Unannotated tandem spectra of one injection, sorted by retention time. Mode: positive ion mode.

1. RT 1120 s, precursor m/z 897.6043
{897.5950, 100%},{260.1090, 64%},{639.6210, 50%},{283.3051, 41%},{356.3850, 21%},{123.0171, 21%},{340.1370, 18%},{639.2460, 18%},{202.2130, 9%},{460.0451, 7%},{133.1040, 5%},{614.1990, 5%},{590.4710, 5%},{183.9751, 5%}

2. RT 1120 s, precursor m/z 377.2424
{321.0901, 100%},{335.1671, 90%},{265.0330, 65%},{359.3500, 45%},{123.1591, 30%},{85.0550, 28%},{327.3271, 27%},{148.9950, 27%},{94.9680, 24%},{97.1190, 23%},{81.0841, 22%},{109.0290, 22%},{163.1120, 15%},{69.0810, 13%}

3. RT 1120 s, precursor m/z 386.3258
{226.0220, 100%},{225.0791, 79%},{240.0460, 55%},{222.0890, 41%},{239.0750, 30%},{149.1010, 27%},{300.0341, 26%},{91.0090, 22%},{56.9950, 22%},{74.0881, 21%},{167.0090, 21%},{221.0990, 20%},{150.0551, 16%},{284.2670, 15%}

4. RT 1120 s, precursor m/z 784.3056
{292.2271, 100%},{310.2570, 69%},{184.0820, 69%},{485.9940, 25%},{95.0770, 23%},{109.0611, 18%},{267.2860, 16%},{81.0400, 14%},{306.2850, 13%},{97.1221, 12%},{266.2461, 12%},{151.9411, 11%},{123.0480, 10%},{166.0950, 9%}

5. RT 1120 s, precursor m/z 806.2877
{184.1230, 100%},{788.3620, 68%},{292.2850, 16%},{95.1010, 14%},{623.4560, 13%},{109.0830, 13%},{490.4150, 12%},{310.2740, 12%},{490.0100, 11%},{97.1240, 10%},{81.0441, 9%},{123.0681, 9%},{86.0770, 8%},{770.2191, 7%}

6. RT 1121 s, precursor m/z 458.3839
{127.0950, 100%},{402.2520, 82%},{181.0540, 70%},{203.1110, 41%},{199.0700, 40%},{153.0580, 39%},{308.2540, 23%},{109.1200, 20%},{346.1380, 16%},{139.0880, 14%},{184.9971, 12%},{401.1960, 12%},{56.9491, 11%},{315.2350, 10%}

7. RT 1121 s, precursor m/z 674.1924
{490.0460, 100%},{310.3570, 36%},{97.0620, 36%},{533.7640, 18%},{534.1801, 18%},{170.1420, 17%},{69.0061, 17%},{184.1100, 10%},{214.2011, 10%},{71.0370, 8%},{153.1470, 6%},{95.0111, 6%},{73.9560, 6%},{630.2790, 6%}

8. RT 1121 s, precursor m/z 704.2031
{226.1461, 100%},{95.0860, 75%},{109.0510, 73%},{208.2500, 62%},{184.0510, 36%},{83.0591, 29%},{80.9411, 22%},{123.0661, 17%},{66.9751, 12%},{112.1540, 11%},{165.1510, 10%},{191.0420, 8%},{69.0621, 7%},{98.0760, 7%}

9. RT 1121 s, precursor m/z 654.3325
{581.2950, 100%},{637.3810, 79%},{525.1350, 25%},{164.9330, 8%},{184.0530, 7%},{583.4940, 5%},{636.4180, 5%},{392.9791, 4%},{469.8511, 4%},{311.0930, 4%},{284.9480, 4%},{601.6110, 3%},{581.7920, 3%},{582.3200, 3%}

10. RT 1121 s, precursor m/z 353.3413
{56.9280, 100%},{95.0380, 100%},{69.0650, 90%},{297.2250, 76%},{335.2560, 71%},{80.9221, 70%},{123.1200, 56%},{71.0270, 54%},{111.0400, 53%},{99.0380, 52%},{85.0210, 42%},{121.1391, 37%},{134.9660, 36%},{137.0391, 35%}

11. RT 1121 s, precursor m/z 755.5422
{567.4470, 100%},{439.4100, 92%},{119.1050, 80%},{184.0320, 73%},{341.3470, 53%},{623.6050, 43%},{299.1350, 36%},{438.3690, 30%},{312.2030, 27%},{340.3020, 24%},{566.4470, 21%},{300.2600, 21%},{496.4650, 20%},{313.3350, 19%}

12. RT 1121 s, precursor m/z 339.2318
{283.1641, 100%},{57.0001, 36%},{69.0490, 25%},{83.0971, 24%},{97.0791, 22%},{265.0930, 20%},{321.2310, 18%},{133.0150, 18%},{70.9940, 18%},{81.0490, 17%},{135.1050, 15%},{121.0110, 14%},{55.0000, 13%},{109.0721, 13%}

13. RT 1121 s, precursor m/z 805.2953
{309.2920, 100%},{184.0321, 71%},{308.3611, 70%},{283.3520, 66%},{311.2440, 51%},{94.9851, 50%},{622.4100, 35%},{83.0390, 33%},{787.3281, 28%},{310.2331, 24%},{97.1270, 21%},{291.0700, 20%},{247.2890, 20%},{125.0021, 19%}

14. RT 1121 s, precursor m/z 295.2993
{225.0611, 100%},{91.0061, 25%},{73.0551, 19%},{56.9691, 18%},{227.0190, 18%},{221.1320, 7%},{277.1711, 6%},{95.0431, 5%},{249.1500, 5%},{109.0760, 5%},{239.1001, 5%},{84.9750, 4%},{123.1010, 4%},{81.1090, 4%}

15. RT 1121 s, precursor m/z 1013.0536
{536.0491, 100%},{474.9610, 69%},{491.7970, 44%},{492.1710, 25%},{473.8730, 25%},{475.4120, 17%},{474.2540, 7%},{88.0250, 7%},{143.0821, 7%},{492.5811, 7%},{610.3741, 6%},{536.4820, 6%},{426.8671, 5%},{527.9410, 5%}

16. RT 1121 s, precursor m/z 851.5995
{436.4720, 100%},{337.2950, 26%},{216.0741, 16%},{184.0140, 14%},{81.0470, 11%},{198.2040, 8%},{489.8960, 5%},{707.6530, 5%},{301.1330, 5%},{123.1341, 4%},{292.1560, 4%},{74.0951, 4%},{95.0690, 4%},{124.0831, 4%}

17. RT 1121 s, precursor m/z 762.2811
{581.4360, 100%},{705.4120, 55%},{184.0520, 25%},{475.8711, 13%},{81.0300, 10%},{86.0551, 8%},{95.0830, 7%},{746.2570, 7%},{149.0310, 6%},{491.0251, 6%},{159.1410, 6%},{675.3740, 6%},{282.9660, 5%},{198.2070, 5%}

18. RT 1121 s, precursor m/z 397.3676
{119.1031, 100%},{57.0491, 80%},{341.1740, 74%},{379.2880, 64%},{369.6851, 51%},{95.1330, 49%},{97.1140, 43%},{81.0131, 41%},{161.0211, 40%},{85.0840, 40%},{123.1000, 38%},{133.1540, 38%},{69.0331, 37%},{70.9930, 36%}

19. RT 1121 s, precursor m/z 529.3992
{184.0170, 100%},{104.1050, 72%},{511.4190, 19%},{86.0900, 5%},{346.3170, 4%},{258.0990, 3%},{494.4450, 2%}

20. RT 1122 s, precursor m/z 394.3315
{156.0700, 100%},{138.0921, 42%},{394.3330, 25%},{109.9660, 4%},{89.0100, 3%},{85.0840, 3%},{83.0201, 2%},{194.9991, 2%},{338.1041, 2%},{71.0790, 2%},{123.1120, 2%},{95.0230, 2%}

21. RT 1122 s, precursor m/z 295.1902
{225.0260, 100%},{57.0160, 27%},{72.9991, 23%},{91.0191, 22%},{226.9881, 17%},{95.1151, 9%},{277.1891, 9%},{221.1241, 8%},{81.0500, 8%},{109.0451, 7%},{123.0561, 6%},{249.1281, 6%},{97.0551, 6%},{85.0750, 5%}

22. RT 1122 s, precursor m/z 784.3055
{184.0250, 100%},{311.3560, 30%},{293.2130, 20%},{292.2640, 12%},{268.2700, 12%},{310.3330, 11%},{184.9100, 10%},{267.3030, 9%},{95.0580, 8%},{109.1171, 7%},{152.1201, 7%},{80.9940, 5%},{307.2910, 5%},{97.0291, 5%}

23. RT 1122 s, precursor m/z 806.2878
{184.1130, 100%},{789.2890, 22%},{789.6080, 12%},{184.8760, 11%},{123.1340, 11%},{80.9980, 10%},{624.5530, 9%},{436.3720, 8%},{84.0190, 8%},{381.0311, 8%},{94.9741, 7%},{595.7540, 7%},{292.2770, 7%},{624.9040, 7%}

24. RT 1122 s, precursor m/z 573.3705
{555.3911, 100%},{499.3531, 80%},{457.3760, 46%},{443.3230, 34%},{184.0900, 33%},{401.3760, 28%},{104.1140, 24%},{293.1030, 21%},{441.2840, 19%},{513.2740, 18%},{514.3160, 10%},{185.1560, 9%},{556.0500, 9%},{123.1231, 9%}

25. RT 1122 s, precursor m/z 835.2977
{357.0480, 100%},{184.0630, 71%},{356.0020, 71%},{835.3000, 64%},{167.1120, 63%},{299.9690, 56%},{354.9541, 53%},{357.9491, 50%},{141.1440, 48%},{301.1520, 48%},{71.0440, 44%},{95.0960, 43%},{135.1411, 43%},{81.0570, 42%}

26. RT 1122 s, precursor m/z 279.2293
{148.9130, 100%},{149.9920, 87%},{56.9530, 32%},{57.9371, 11%},{100.9710, 10%},{81.0680, 9%},{207.0541, 9%},{67.0411, 8%},{123.1320, 8%},{68.9110, 6%},{95.1190, 6%},{82.0690, 5%},{107.0361, 5%},{109.1021, 5%}

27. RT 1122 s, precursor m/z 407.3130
{136.9541, 100%},{351.1490, 97%},{182.9570, 50%},{71.0510, 21%},{57.0620, 18%},{164.9341, 18%},{389.2401, 16%},{109.0470, 14%},{361.3260, 11%},{295.2550, 10%},{123.1240, 10%},{83.0840, 6%},{99.0310, 6%},{275.1310, 6%}

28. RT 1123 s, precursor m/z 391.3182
{148.9550, 100%},{71.0760, 19%},{56.9981, 17%},{166.9650, 10%}

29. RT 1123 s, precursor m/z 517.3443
{387.2660, 100%},{461.3480, 91%},{443.3750, 67%},{405.2291, 39%},{331.2120, 20%},{499.3581, 7%},{255.1160, 2%},{275.0911, 2%}

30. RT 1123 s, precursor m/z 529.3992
{184.0710, 100%},{104.1261, 78%},{185.0520, 27%},{512.4070, 26%},{86.1141, 6%},{471.2430, 3%},{347.2881, 3%},{495.5560, 3%},{258.0740, 2%}

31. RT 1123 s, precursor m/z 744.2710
{184.0780, 100%},{490.0790, 15%},{184.9751, 7%},{240.2210, 5%},{620.9790, 5%},{68.9580, 4%},{266.1110, 3%},{86.0791, 3%},{539.1470, 2%},{83.0810, 2%},{533.8160, 2%},{186.0400, 2%},{469.9151, 2%}

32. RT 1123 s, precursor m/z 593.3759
{481.2850, 100%},{537.3491, 48%},{425.2531, 8%},{463.2300, 7%},{407.1300, 3%}

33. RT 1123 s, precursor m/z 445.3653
{203.1660, 100%},{358.9880, 83%},{204.0730, 60%},{185.0871, 23%},{73.0500, 22%},{91.0070, 18%},{149.0271, 16%},{71.0960, 16%},{139.1391, 16%},{167.0051, 15%},{340.9880, 15%},{186.0510, 13%},{56.9921, 10%},{389.2161, 9%}

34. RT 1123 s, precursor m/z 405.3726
{95.0710, 100%},{387.3550, 98%},{331.1820, 93%},{80.9900, 90%},{349.2440, 73%},{275.0041, 65%},{109.1111, 58%},{57.0560, 57%},{148.9870, 46%},{123.1600, 44%},{66.9591, 38%},{69.0790, 34%},{137.1310, 32%},{97.1100, 30%}

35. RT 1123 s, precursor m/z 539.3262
{340.3330, 100%},{123.0851, 15%},{283.2880, 10%},{184.0580, 6%},{300.3281, 5%},{104.1210, 4%},{366.3221, 3%}

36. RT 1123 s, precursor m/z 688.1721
{210.1301, 100%},{184.0650, 45%},{490.0091, 38%},{167.0780, 25%},{83.0161, 24%},{95.0761, 18%},{149.1310, 15%},{310.1821, 14%},{483.5070, 11%},{93.1020, 10%},{111.1230, 9%},{107.1060, 9%},{355.1860, 8%},{397.1660, 8%}

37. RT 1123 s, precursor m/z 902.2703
{238.2641, 100%},{282.1790, 98%},{284.1790, 72%},{280.2690, 71%},{324.2450, 70%},{240.2380, 62%},{306.2570, 48%},{270.2110, 41%},{226.1310, 39%},{224.2820, 37%},{268.1940, 32%},{126.0900, 24%},{140.1100, 22%},{266.1270, 21%}

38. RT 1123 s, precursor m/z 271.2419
{56.9980, 100%},{68.9950, 91%},{254.2180, 85%},{216.1160, 83%},{121.1350, 74%},{111.0950, 71%},{81.1110, 65%},{134.9870, 65%},{95.1200, 63%},{202.1100, 62%},{109.1380, 61%},{195.1730, 61%},{110.1191, 60%},{84.9760, 58%}

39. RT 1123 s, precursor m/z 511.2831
{142.8750, 100%},{184.0880, 15%},{104.0390, 14%},{384.7530, 6%},{493.4390, 5%},{455.2050, 5%},{475.4241, 4%},{481.2180, 4%},{185.0981, 4%},{105.0770, 3%},{84.9780, 3%},{229.1630, 2%},{356.8300, 2%},{123.0330, 2%}

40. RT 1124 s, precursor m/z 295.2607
{225.0560, 100%},{91.1151, 27%},{73.0051, 22%},{57.0121, 18%},{227.0011, 16%},{221.0820, 6%},{95.0641, 5%},{277.1971, 5%},{137.0250, 5%},{69.0400, 4%},{83.1100, 4%},{109.1031, 3%},{85.0550, 3%},{123.1210, 3%}

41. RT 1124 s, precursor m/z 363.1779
{251.0271, 100%},{149.0401, 91%},{56.9421, 65%},{307.0970, 58%},{123.1280, 28%},{345.2361, 23%},{202.1220, 21%},{95.0730, 17%},{195.0251, 15%},{82.9631, 13%},{142.9661, 12%},{335.2190, 12%},{97.0950, 12%},{81.0741, 11%}

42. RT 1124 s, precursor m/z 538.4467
{340.3060, 100%},{482.3270, 32%},{300.9360, 19%},{183.9970, 16%},{123.1270, 15%},{283.1830, 11%},{300.1370, 10%},{298.9830, 10%},{284.1671, 9%},{416.9311, 6%},{520.4710, 6%},{426.0881, 5%},{149.0100, 4%},{346.7861, 4%}

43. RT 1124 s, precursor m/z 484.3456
{81.0851, 100%},{369.3250, 100%},{369.6781, 40%},{428.2491, 39%},{123.1150, 30%},{85.0170, 27%},{449.3720, 19%},{189.1130, 19%},{202.1110, 18%},{175.1930, 17%},{133.0560, 15%},{243.2330, 15%},{285.1790, 15%},{95.0221, 15%}

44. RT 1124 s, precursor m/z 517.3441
{159.0811, 100%},{381.3191, 96%},{459.2780, 58%},{104.1391, 36%},{462.3210, 16%},{388.2291, 13%},{444.2880, 12%},{265.2040, 8%},{406.2061, 6%},{313.3401, 6%},{146.9281, 6%},{86.0600, 6%},{387.2410, 5%},{332.1910, 3%}

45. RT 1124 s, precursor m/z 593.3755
{482.2770, 100%},{538.3171, 60%},{481.3520, 23%},{537.3340, 8%},{426.2141, 7%},{464.3870, 5%},{184.0641, 4%},{425.2670, 4%},{408.1520, 3%},{284.3420, 2%}

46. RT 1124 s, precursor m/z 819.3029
{280.2390, 100%},{184.1300, 59%},{299.2761, 55%},{100.0630, 44%},{138.1121, 40%},{95.1100, 30%},{281.1220, 30%},{83.0301, 29%},{300.1990, 27%},{301.3170, 27%},{97.0320, 26%},{306.2820, 26%},{124.0651, 25%},{81.0161, 24%}

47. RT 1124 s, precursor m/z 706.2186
{490.0530, 100%},{534.0181, 61%},{184.0820, 60%},{688.1960, 47%},{68.8830, 18%},{210.1010, 14%},{97.0460, 14%},{582.5030, 11%},{70.9660, 9%},{109.0101, 8%},{228.0160, 6%},{423.2981, 6%},{526.5621, 5%},{644.1940, 5%}

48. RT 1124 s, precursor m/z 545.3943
{104.0920, 100%},{184.0760, 90%},{527.4920, 40%},{486.2870, 39%},{185.0040, 23%},{183.1400, 19%},{471.2510, 18%},{105.0850, 12%},{415.2161, 12%},{489.1521, 10%},{146.9640, 8%},{86.1010, 8%},{510.4391, 7%},{485.4021, 7%}

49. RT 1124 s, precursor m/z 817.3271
{86.0151, 100%},{130.0970, 16%},{184.1431, 14%},{322.3101, 10%},{542.2330, 9%},{86.9520, 9%},{278.1551, 9%},{84.0191, 8%},{569.8901, 8%},{85.0471, 8%},{418.9500, 7%},{518.1030, 7%},{97.1220, 6%},{219.1311, 6%}

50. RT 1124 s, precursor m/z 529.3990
{184.0110, 100%},{104.1391, 69%},{493.4410, 43%},{102.1061, 30%},{339.2630, 24%},{510.3711, 20%},{229.1040, 14%},{475.4431, 8%},{416.2100, 8%},{84.9380, 6%},{109.1330, 6%},{255.1900, 5%},{86.0621, 5%},{97.1361, 4%}

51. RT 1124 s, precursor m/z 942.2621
{854.2750, 100%},{924.3300, 42%},{882.6010, 36%},{826.0681, 33%},{882.2730, 24%},{839.9771, 18%},{164.9341, 17%},{746.0480, 16%},{906.7930, 16%},{790.8500, 15%},{593.0780, 13%},{842.1140, 12%},{215.8720, 11%},{699.5680, 11%}

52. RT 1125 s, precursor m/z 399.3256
{199.0871, 100%},{363.2281, 60%},{146.9830, 55%},{321.2220, 53%},{101.0960, 51%},{128.9570, 51%},{83.0670, 43%},{299.1190, 43%},{381.3420, 40%},{71.0451, 38%},{339.3830, 30%},{95.0920, 30%},{85.0951, 27%},{213.1101, 24%}

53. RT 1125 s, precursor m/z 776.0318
{510.9580, 100%},{716.0950, 52%},{426.6830, 44%},{514.7720, 36%},{543.0361, 29%},{468.7940, 25%},{606.0910, 25%},{526.8751, 24%},{356.6931, 23%},{578.9710, 20%},{298.1641, 19%},{542.6500, 18%},{252.2500, 18%},{483.6911, 18%}

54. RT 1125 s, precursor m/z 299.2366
{56.9931, 100%},{281.1640, 71%},{68.9741, 42%},{95.0201, 39%},{97.0760, 35%},{81.0370, 34%},{109.0881, 33%},{71.0970, 31%},{243.1460, 29%},{85.1170, 27%},{253.1800, 24%},{123.1610, 24%},{173.1431, 23%},{159.0590, 22%}

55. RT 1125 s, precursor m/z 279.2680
{148.9931, 100%},{56.9650, 15%},{80.9871, 7%},{83.0650, 5%},{69.0620, 5%},{67.0031, 4%},{109.1500, 4%},{153.0840, 3%},{97.0891, 3%},{181.2350, 3%},{54.9761, 3%},{71.0670, 3%},{107.0880, 3%},{121.0370, 2%}

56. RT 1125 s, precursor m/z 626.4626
{368.4090, 100%},{123.0820, 13%},{311.2791, 11%},{102.0611, 3%},{239.1220, 3%},{328.3650, 2%},{394.2451, 2%}

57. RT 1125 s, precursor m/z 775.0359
{184.1100, 100%},{202.1320, 52%},{216.0910, 27%},{123.1490, 16%},{325.7951, 15%},{83.9911, 15%},{426.1630, 12%},{185.0710, 12%},{568.2710, 11%},{298.2550, 10%},{485.2941, 9%},{432.8371, 9%},{241.1961, 9%},{81.0760, 9%}

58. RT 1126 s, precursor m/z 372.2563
{286.0811, 100%},{129.0740, 99%},{111.0580, 69%},{73.0321, 59%},{91.0881, 54%},{101.1030, 54%},{356.0480, 47%},{129.9880, 46%},{147.0470, 45%},{71.0650, 34%},{56.9860, 31%},{112.0410, 22%},{285.1021, 21%},{73.9930, 17%}

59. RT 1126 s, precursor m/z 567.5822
{284.2090, 100%},{285.3300, 82%},{184.0730, 60%},{104.1210, 32%},{550.3281, 15%},{509.3250, 13%},{515.4351, 12%},{309.2230, 8%},{368.2731, 6%},{86.1170, 6%},{147.0030, 6%},{138.0970, 6%},{532.3791, 5%},{102.1060, 5%}

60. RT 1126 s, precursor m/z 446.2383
{359.9910, 100%},{390.2510, 93%},{99.0130, 68%},{90.9891, 49%},{359.0010, 44%},{204.0570, 32%},{278.0830, 29%},{334.1550, 27%},{277.1200, 27%},{187.0710, 24%},{149.0390, 24%},{203.1411, 24%},{234.1710, 23%},{389.1830, 19%}

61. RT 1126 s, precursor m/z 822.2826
{184.1240, 100%},{568.1510, 21%},{567.7810, 20%},{86.0090, 11%},{108.9940, 9%},{80.9180, 9%},{104.0980, 8%},{121.0730, 8%},{308.1330, 8%},{184.9470, 7%},{489.8781, 7%},{264.2141, 7%},{568.5960, 7%},{169.9510, 6%}

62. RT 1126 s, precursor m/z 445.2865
{389.2880, 100%},{445.2910, 80%},{333.1990, 47%},{358.9160, 47%},{203.0941, 42%},{233.1400, 40%},{187.1281, 39%},{277.0981, 37%},{204.0990, 27%},{56.9810, 25%},{185.1140, 13%},{149.0410, 13%},{145.0180, 12%},{73.0021, 12%}

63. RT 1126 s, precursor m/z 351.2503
{295.1940, 100%},{56.9260, 59%},{123.1050, 46%},{95.0980, 45%},{333.2701, 38%},{81.0161, 37%},{109.0981, 34%},{97.1090, 30%},{239.0661, 30%},{83.0640, 30%},{69.0820, 29%},{113.0410, 28%},{71.0450, 23%},{85.0680, 22%}

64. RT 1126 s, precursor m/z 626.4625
{369.3550, 100%},{368.3900, 49%},{123.1460, 15%},{312.3011, 11%},{311.3401, 6%},{124.1240, 5%},{395.3900, 4%},{102.0760, 3%},{81.0650, 3%}

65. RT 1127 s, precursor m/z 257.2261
{56.9940, 100%},{201.0970, 42%},{95.0841, 22%},{133.1091, 21%},{69.0151, 21%},{81.0841, 21%},{183.1090, 20%},{239.1241, 20%},{71.0720, 19%},{54.9491, 17%},{83.0650, 16%},{147.1091, 16%},{145.1210, 16%},{108.0020, 16%}

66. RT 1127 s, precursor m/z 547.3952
{104.1360, 100%},{488.3420, 90%},{184.0291, 54%},{105.1330, 28%},{529.4380, 27%},{185.0580, 18%},{487.3510, 14%},{198.1051, 12%},{186.0560, 11%},{150.9851, 8%},{146.9480, 7%},{342.3480, 7%},{150.0670, 5%},{106.0851, 4%}

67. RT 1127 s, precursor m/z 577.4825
{559.4951, 100%},{184.0170, 72%},{104.1050, 59%},{139.0851, 56%},{465.3200, 53%},{203.1310, 52%},{541.5031, 49%},{391.3730, 47%},{279.2591, 42%},{121.0470, 37%},{81.0110, 32%},{375.3760, 30%},{95.0970, 29%},{436.3571, 27%}

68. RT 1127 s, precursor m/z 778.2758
{95.0180, 100%},{184.0970, 71%},{142.1160, 43%},{108.9800, 33%},{212.0760, 31%},{82.9940, 30%},{80.9741, 28%},{490.6540, 26%},{96.0301, 24%},{69.0861, 19%},{582.1460, 18%},{97.0730, 17%},{490.0860, 16%},{110.1210, 16%}

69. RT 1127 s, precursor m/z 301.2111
{99.0280, 100%},{123.1170, 21%},{202.0970, 17%},{284.2210, 16%},{81.0210, 12%},{56.9990, 11%},{109.0601, 10%},{213.2200, 10%},{69.0921, 9%},{58.0690, 9%},{163.0840, 9%},{97.1330, 8%},{141.0840, 8%},{85.0660, 6%}

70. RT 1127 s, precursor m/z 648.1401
{170.0510, 100%},{66.9151, 82%},{184.0200, 45%},{152.0591, 34%},{188.0641, 27%},{83.0280, 19%},{127.0420, 18%},{80.9830, 12%},{588.2710, 10%},{547.9891, 9%},{630.6050, 8%},{631.2581, 8%},{507.3310, 7%},{528.6100, 6%}

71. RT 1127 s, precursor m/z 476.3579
{381.3791, 100%},{239.0930, 64%},{225.0000, 59%},{364.1841, 55%},{369.1760, 55%},{299.0860, 54%},{221.1160, 52%},{295.1070, 47%},{149.0370, 38%},{166.9840, 35%},{117.0630, 24%},{363.2780, 19%},{308.0691, 18%},{313.1960, 16%}

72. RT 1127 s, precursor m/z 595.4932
{483.2931, 100%},{539.4041, 82%},{482.2321, 52%},{454.2671, 47%},{559.4490, 39%},{333.2390, 36%},{139.1091, 30%},{203.1270, 28%},{577.5201, 28%},{95.0780, 27%},{279.2590, 26%},{81.0110, 25%},{391.3881, 25%},{541.5940, 24%}

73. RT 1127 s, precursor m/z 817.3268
{184.0251, 100%},{86.0050, 19%},{109.0280, 15%},{240.1770, 12%},{95.0530, 10%},{97.0270, 9%},{81.0610, 9%},{104.0350, 8%},{300.1830, 7%},{124.8411, 6%},{184.8680, 6%},{87.0331, 6%},{196.2210, 6%},{107.0270, 6%}

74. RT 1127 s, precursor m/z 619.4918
{183.9660, 100%},{339.3160, 42%},{340.2470, 35%},{185.0360, 17%},{538.7890, 10%},{412.6880, 7%},{511.8851, 7%},{602.3491, 7%},{496.8881, 7%},{454.8030, 7%},{337.1880, 6%},{86.0950, 5%},{338.1820, 5%},{95.0711, 5%}

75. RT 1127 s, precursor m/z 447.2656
{391.2420, 100%},{347.1960, 40%},{335.1641, 37%},{233.2030, 33%},{56.9701, 30%},{189.1060, 29%},{291.1310, 23%},{149.0070, 17%},{279.0991, 15%},{329.2191, 12%},{235.1080, 9%},{429.3500, 8%},{385.2630, 8%},{361.0010, 7%}

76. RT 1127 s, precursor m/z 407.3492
{407.3460, 100%},{351.2900, 84%},{295.1880, 49%},{56.9910, 33%},{97.1340, 33%},{83.0580, 29%},{69.0240, 26%},{111.1220, 20%},{71.0910, 16%},{165.0150, 15%},{239.1420, 14%},{137.1100, 12%},{95.0750, 12%},{109.1281, 12%}

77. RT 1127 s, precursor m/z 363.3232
{251.0190, 100%},{307.1090, 52%},{56.9310, 25%},{148.9931, 17%},{95.0551, 8%},{123.1121, 8%},{345.2321, 8%},{81.0490, 8%},{121.0421, 7%},{253.3090, 6%},{109.1040, 6%},{143.0520, 6%},{202.0220, 5%},{83.1141, 5%}

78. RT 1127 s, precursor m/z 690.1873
{184.1270, 100%},{95.0581, 22%},{212.2061, 15%},{194.1611, 10%},{109.1200, 8%},{86.1060, 7%},{81.0510, 7%},{67.0230, 5%},{185.0380, 3%},{168.1310, 3%},{151.0390, 3%},{230.2141, 2%},{186.0740, 2%},{166.0460, 2%}

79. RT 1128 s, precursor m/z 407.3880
{351.3130, 100%},{295.2080, 75%},{56.9950, 33%},{97.1281, 25%},{239.1580, 20%},{69.0660, 20%},{83.1001, 18%},{111.0591, 16%},{71.0650, 10%},{165.0610, 10%},{95.0451, 9%},{81.1111, 9%},{109.1261, 8%},{389.3280, 7%}

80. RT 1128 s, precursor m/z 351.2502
{98.9960, 100%},{296.1610, 78%},{56.9821, 27%},{240.0950, 24%},{335.2780, 22%},{295.2050, 15%},{123.0540, 14%},{334.1370, 11%},{81.0611, 11%},{95.0560, 10%},{109.0180, 9%},{97.0621, 8%},{58.0180, 8%},{201.9730, 8%}

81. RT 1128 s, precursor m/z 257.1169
{56.9460, 100%},{201.0900, 24%},{68.9961, 3%},{95.0810, 3%},{71.0220, 3%},{133.0830, 3%},{108.0141, 3%},{173.0540, 2%},{145.0771, 2%},{109.0620, 2%},{55.0131, 2%},{147.1270, 2%},{81.0521, 2%}

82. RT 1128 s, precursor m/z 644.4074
{339.2480, 100%},{447.3921, 58%},{184.0780, 40%},{503.3010, 39%},{391.2390, 35%},{549.4401, 26%},{347.0810, 21%},{626.5190, 18%},{133.0650, 15%},{371.1840, 15%},{142.0790, 12%},{185.0060, 11%},{385.1650, 10%},{227.0980, 10%}

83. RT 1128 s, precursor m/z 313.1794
{57.0280, 100%},{91.0500, 67%},{257.1281, 41%},{149.0390, 32%},{201.0780, 9%},{71.0640, 8%},{85.1151, 5%},{81.1040, 4%},{83.1131, 3%},{225.1171, 2%},{295.1990, 2%},{189.0750, 2%}

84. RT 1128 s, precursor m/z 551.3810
{313.1490, 100%},{492.3850, 40%},{295.2170, 39%},{104.1271, 29%},{239.1320, 15%},{331.0911, 14%},{315.3160, 13%},{495.2291, 11%},{221.0780, 9%},{184.1411, 9%},{240.0771, 9%},{222.1591, 7%},{225.1130, 7%},{533.3890, 6%}

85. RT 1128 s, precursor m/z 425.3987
{369.2581, 100%},{69.0731, 80%},{56.9470, 70%},{203.0840, 63%},{83.0251, 58%},{313.2090, 56%},{111.1161, 44%},{95.0620, 38%},{139.1431, 37%},{71.0640, 36%},{257.1730, 34%},{81.0711, 32%},{165.0500, 22%},{407.2850, 22%}

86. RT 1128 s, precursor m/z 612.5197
{333.0780, 100%},{315.1771, 76%},{314.1790, 26%},{279.1611, 23%},{559.4510, 23%},{332.1070, 20%},{355.1251, 19%},{357.1050, 18%},{351.0820, 17%},{541.4141, 17%},{183.9450, 16%},{313.1810, 15%},{577.5130, 14%},{175.0870, 12%}

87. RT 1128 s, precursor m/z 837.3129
{184.1130, 100%},{340.3240, 50%},{95.1171, 33%},{216.1190, 30%},{308.2061, 25%},{623.5950, 23%},{123.1100, 21%},{81.0490, 17%},{161.1330, 17%},{166.1430, 17%},{109.0381, 14%},{149.1370, 14%},{290.1090, 13%},{121.0110, 13%}

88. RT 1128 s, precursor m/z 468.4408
{368.3760, 100%},{184.0461, 36%},{311.3530, 26%},{104.0950, 23%},{328.3640, 21%},{450.3730, 7%},{415.3680, 6%},{61.9281, 6%},{412.3900, 5%},{123.0880, 5%},{327.2411, 5%},{133.0031, 4%},{89.1240, 4%},{84.9871, 4%}

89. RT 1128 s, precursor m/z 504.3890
{392.2470, 100%},{448.3210, 80%},{348.1780, 65%},{469.3141, 58%},{363.3120, 52%},{347.2630, 37%},{391.2090, 29%},{341.3640, 28%},{404.2950, 23%},{57.0191, 19%},{442.3091, 19%},{292.1410, 17%},{291.1570, 15%},{447.2730, 14%}

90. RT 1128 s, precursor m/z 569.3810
{313.1220, 100%},{184.0571, 87%},{331.0530, 82%},{104.0820, 75%},{173.0341, 40%},{184.9901, 38%},{551.3430, 38%},{349.1251, 32%},{510.3400, 31%},{189.0220, 26%},{158.9330, 22%},{174.9370, 20%},{209.1060, 18%},{105.1210, 17%}

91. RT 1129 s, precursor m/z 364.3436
{121.1161, 100%},{272.2721, 99%},{135.1080, 94%},{346.3060, 90%},{252.0720, 53%},{149.0800, 46%},{81.0540, 43%},{107.1050, 39%},{83.1040, 38%},{56.9580, 38%},{251.0780, 37%},{66.9810, 35%},{308.1560, 34%},{109.0441, 28%}

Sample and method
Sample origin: Homo sapiens
Mass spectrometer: Orbitrap Eclipse
Preparation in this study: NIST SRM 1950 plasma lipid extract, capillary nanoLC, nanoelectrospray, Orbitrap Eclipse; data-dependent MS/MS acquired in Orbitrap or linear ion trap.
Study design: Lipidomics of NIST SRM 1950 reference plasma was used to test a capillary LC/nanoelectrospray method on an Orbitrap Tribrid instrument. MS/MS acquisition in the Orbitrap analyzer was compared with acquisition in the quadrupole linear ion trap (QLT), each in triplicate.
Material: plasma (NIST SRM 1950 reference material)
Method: MS/MS in quadrupole linear ion trap
Study: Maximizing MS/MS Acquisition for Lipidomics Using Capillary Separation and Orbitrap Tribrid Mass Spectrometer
